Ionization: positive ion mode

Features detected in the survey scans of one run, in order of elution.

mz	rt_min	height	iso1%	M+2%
484.479	16.91	1.9e1	-	-
158.966	16.92	5.0e1	-	-
651.662	16.92	4.6e1	-	-
659.629	16.92	4.5e1	-	-
628.580	16.92	4.3e1	-	-
549.508	16.92	3.0e1	-	-
573.507	16.92	2.9e1	-	-
102.130	16.92	2.7e1	-	-
362.933	16.92	2.5e1	-	-
754.704	16.92	2.5e1	-	-
770.737	16.92	2.1e1	-	-
469.919	16.92	2.1e1	-	-
646.623	16.93	7.0e1	-	-
226.953	16.93	6.8e1	-	-
578.557	16.93	6.6e1	-	-
265.963	16.93	6.0e1	-	-
690.681	16.93	5.8e1	-	-
684.641	16.93	4.3e1	-	-
534.502	16.93	4.3e1	-	-
577.551	16.93	4.2e1	-	-
508.480	16.93	2.4e1	-	-
632.604	16.94	7.0e1	-	-
648.639	16.94	6.1e1	-	-
656.598	16.94	4.4e1	-	-
615.560	16.94	3.9e1	-	-
560.503	16.94	3.7e1	-	-
669.612	16.94	3.6e1	-	-
570.594	16.94	2.3e1	-	-
527.534	16.94	2.1e1	-	-
692.679	16.95	5.6e1	-	-
641.583	16.95	2.8e1	-	-
598.525	16.95	2.6e1	-	-
765.506	16.95	1.9e1	-	-
657.611	16.96	3.5e1	-	-
670.617	16.96	3.3e1	-	-
593.401	16.97	4.1e1	-	-
953.608	16.97	4.1e1	-	-
730.709	16.97	1.9e1	-	-
611.515	16.98	2.1e1	-	-
342.181	16.99	5.7e1	-	-
390.293	16.99	3.6e1	-	-
384.348	16.99	3.5e1	-	-
184.170	16.99	3.1e1	-	-
268.265	17.00	8.1e1	-	-
376.318	17.00	7.8e1	-	-
392.310	17.00	7.6e1	-	-
614.503	17.00	7.4e1	-	-
240.233	17.00	7.1e1	-	-
198.185	17.00	6.4e1	-	-
282.277	17.00	6.4e1	-	-
975.558	17.00	6.0e1	69	-
212.202	17.00	5.6e1	-	-
1896.162	17.00	3.9e1	-	-
242.208	17.00	2.6e1	-	-
424.308	17.00	2.2e1	-	-
173.136	17.00	2.0e1	-	-
342.800	17.01	4.2e1	-	-
249.171	17.01	3.9e1	-	-
431.329	17.01	3.9e1	41	-
1897.130	17.01	3.5e1	73	-
296.295	17.01	3.0e1	-	-
557.478	17.01	2.2e1	-	-
583.494	17.01	2.0e1	-	-
193.161	17.01	5.0e1	-	-
175.150	17.01	4.2e1	-	-
1127.486	17.01	3.1e1	-	-
982.635	17.01	2.5e1	-	-
585.498	17.02	2.1e1	-	-
1066.571	17.03	6.0e1	49	-
928.564	17.03	5.0e1	-	-
967.553	17.03	3.4e1	-	-
619.443	17.03	2.8e1	-	-
995.523	17.03	2.5e1	-	-
1095.555	17.03	1.9e1	84	-
536.519	17.04	4.3e1	-	-
1067.566	17.04	2.9e1	-	-
399.307	17.04	2.8e1	-	-
821.551	17.04	2.8e1	-	-
669.600	17.04	2.6e1	-	-
654.598	17.05	3.4e1	-	-
641.574	17.05	3.2e1	-	-
1163.547	17.05	2.5e1	-	-
793.574	17.05	2.0e1	-	-
642.591	17.06	4.5e1	-	-
555.570	17.06	3.5e1	-	-
551.533	17.06	3.4e1	-	-
391.290	17.06	3.3e1	-	-
520.483	17.06	2.7e1	-	-
703.697	17.06	2.6e1	-	-
559.491	17.06	2.6e1	-	-
921.434	17.06	2.5e1	-	-
789.525	17.06	2.5e1	-	-
518.472	17.06	2.4e1	-	-
691.598	17.06	2.3e1	-	-
666.679	17.06	6.7e1	-	-
624.641	17.06	6.6e1	-	-
915.455	17.06	5.9e1	-	-
577.544	17.06	5.8e1	-	-
563.526	17.06	4.0e1	-	-
643.581	17.06	3.9e1	-	-
701.668	17.06	3.0e1	-	-
738.697	17.06	3.0e1	-	-
887.478	17.06	2.6e1	-	-
664.672	17.07	8.4e1	-	-
652.661	17.07	8.4e1	-	-
621.607	17.07	6.4e1	-	-
607.601	17.07	6.3e1	-	-
548.511	17.07	5.8e1	-	-
663.661	17.07	5.0e1	-	-
686.653	17.07	5.0e1	-	-
716.700	17.07	4.4e1	-	-
696.664	17.07	4.3e1	-	-
510.490	17.07	3.8e1	-	-
541.554	17.07	3.2e1	-	-
558.495	17.07	2.5e1	-	-
544.493	17.07	2.4e1	-	-
471.333	17.07	2.2e1	-	-
1001.524	17.07	2.2e1	-	-
588.549	17.08	6.0e1	-	-
854.454	17.08	5.9e1	-	-
595.600	17.08	5.8e1	-	-
581.580	17.08	5.5e1	-	-
560.513	17.08	4.3e1	-	-
565.551	17.08	4.0e1	-	-
182.190	17.08	3.7e1	-	-
627.548	17.08	3.4e1	-	-
508.481	17.08	3.0e1	-	-
532.475	17.08	2.8e1	-	-
927.490	17.08	2.7e1	-	-
687.460	17.08	2.5e1	-	-
527.524	17.08	2.3e1	-	-
304.975	17.08	2.1e1	-	-
650.653	17.09	8.6e1	-	-
593.581	17.09	6.8e1	-	-
273.170	17.09	4.4e1	-	-
710.662	17.09	4.1e1	-	-
732.725	17.09	4.0e1	-	-
368.385	17.09	3.1e1	-	-
715.673	17.09	3.0e1	-	-
556.574	17.09	2.7e1	-	-
869.459	17.09	2.1e1	-	-
907.479	17.09	2.0e1	-	-
613.514	17.10	5.7e1	-	-
615.556	17.10	5.3e1	-	-
689.665	17.10	4.3e1	-	-
712.675	17.10	3.4e1	-	-
699.658	17.10	3.3e1	-	-
867.433	17.10	2.7e1	-	-
742.725	17.10	2.5e1	-	-
511.501	17.10	2.5e1	-	-
709.513	17.11	7.6e1	-	-
742.508	17.11	5.7e1	68	-
714.681	17.11	4.4e1	-	-
683.632	17.11	3.6e1	-	-
535.498	17.11	2.8e1	-	-
855.462	17.11	2.5e1	-	-
568.572	17.12	7.5e1	-	-
564.552	17.12	7.4e1	-	-
605.576	17.12	6.6e1	-	-
554.562	17.12	6.6e1	-	-
645.601	17.12	6.4e1	-	-
694.503	17.12	5.8e1	47	-
687.644	17.12	5.1e1	-	-
684.652	17.12	4.3e1	-	-
728.693	17.12	3.8e1	-	-
730.700	17.12	3.7e1	-	-
523.504	17.12	2.8e1	-	-
103.958	17.12	2.1e1	-	-
217.109	17.12	2.1e1	-	-
186.147	17.12	1.9e1	-	-
590.566	17.12	8.5e1	-	-
664.660	17.12	7.6e1	-	-
703.667	17.12	3.6e1	-	-
464.380	17.12	3.6e1	-	-
559.486	17.12	2.8e1	-	-
492.454	17.12	2.6e1	-	-
602.558	17.13	7.4e1	-	-
595.593	17.13	7.2e1	-	-
586.529	17.13	4.6e1	-	-
575.534	17.13	4.5e1	-	-
537.518	17.13	4.1e1	-	-
546.500	17.13	3.5e1	-	-
573.495	17.13	3.3e1	-	-
689.162	17.13	2.7e1	-	-
541.546	17.13	2.7e1	-	-
748.520	17.13	2.6e1	77	-
614.565	17.14	5.8e1	-	-
659.623	17.14	5.1e1	-	-
643.593	17.14	4.7e1	-	-
657.603	17.14	4.7e1	-	-
553.543	17.14	4.5e1	-	-
625.641	17.14	3.9e1	-	-
498.506	17.14	3.1e1	-	-
738.708	17.14	3.0e1	-	-
511.488	17.14	2.2e1	-	-
596.611	17.15	8.7e1	-	-
644.602	17.15	7.5e1	-	-
621.615	17.15	7.0e1	-	-
647.621	17.15	6.1e1	-	-
628.573	17.15	5.8e1	-	-
